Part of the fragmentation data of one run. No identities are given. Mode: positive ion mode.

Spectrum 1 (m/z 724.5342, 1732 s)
226.9580 0.015; 700.8499 0.017; 706.5174 0.011; 707.0096 0.016; 712.8017 0.011; 713.2734 0.020; 715.4645 0.011; 722.6528 0.013; 722.7749 0.017; 722.8512 0.017; 722.8947 0.012; 722.9714 0.011; 724.5344 1.000

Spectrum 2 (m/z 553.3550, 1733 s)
429.3232 0.026; 553.3558 1.000

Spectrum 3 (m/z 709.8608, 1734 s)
686.1769 0.018; 686.8511 0.019; 697.9407 0.017; 707.5215 0.017; 707.9053 0.020; 709.8591 1.000

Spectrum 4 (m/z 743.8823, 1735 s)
708.4662 0.021; 724.2065 0.050; 724.5333 0.034; 724.8647 0.028; 727.7732 0.027; 728.0195 0.049; 728.5016 0.023; 728.6917 0.020; 731.4554 0.022; 734.6071 0.022; 742.1003 0.027; 742.2887 0.047; 743.8847 1.000

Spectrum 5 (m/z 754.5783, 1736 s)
226.9552 0.060; 735.5407 0.026; 736.5116 0.027; 738.5381 0.038; 738.7747 0.065; 739.2764 0.040; 739.5245 0.035; 740.2744 0.033; 741.9047 0.027; 752.4896 0.120; 752.8657 0.032; 753.0021 0.269; 754.5778 1.000

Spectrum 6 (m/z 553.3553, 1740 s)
216.9242 0.025; 551.6351 0.029; 553.3546 1.000

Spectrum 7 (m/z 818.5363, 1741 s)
226.9550 0.050; 430.9186 0.028; 794.2427 0.035; 794.5787 0.033; 794.9172 0.032; 799.5479 0.025; 800.8121 0.032; 801.0604 0.042; 801.5625 0.030; 807.9460 0.028; 816.2704 0.026; 816.3214 0.044; 816.8293 0.047; 816.9380 0.027; 818.5354 1.000

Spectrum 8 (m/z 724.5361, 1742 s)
226.9525 0.066; 701.1901 0.032; 701.5357 0.023; 706.4912 0.028; 722.5192 0.032; 724.5325 1.000

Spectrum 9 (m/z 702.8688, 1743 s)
158.9656 0.092; 226.9549 1.000; 227.9573 0.052; 294.9406 0.125; 362.9314 0.483; 363.9319 0.044; 430.9190 0.236; 700.8510 0.045; 701.1882 0.083

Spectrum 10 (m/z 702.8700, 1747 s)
158.9665 0.150; 226.9547 1.000; 227.9617 0.044; 294.9395 0.147; 362.9317 0.697; 430.9179 0.282; 701.1948 0.092

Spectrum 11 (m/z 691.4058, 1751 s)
216.9264 0.038; 226.9552 0.049; 242.9308 0.040; 352.9027 0.053; 691.4043 1.000

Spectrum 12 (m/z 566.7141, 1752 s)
158.9649 0.082; 166.0929 0.063; 206.7806 0.058; 210.1213 0.055; 226.9555 1.000; 227.9609 0.061; 362.9279 0.073; 564.3905 0.117

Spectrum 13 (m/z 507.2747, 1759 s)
195.0062 0.148; 505.3394 1.000; 507.2749 0.115

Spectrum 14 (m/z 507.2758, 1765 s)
195.0038 0.132; 313.2786 0.076; 505.2581 0.048; 505.3402 1.000; 507.2773 0.089

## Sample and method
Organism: Desmonostoc sp.
Acquired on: impact
Strain: Cc2 (strain 142)
Fraction: BB4
Study: Fractionation of strain 142 and 5
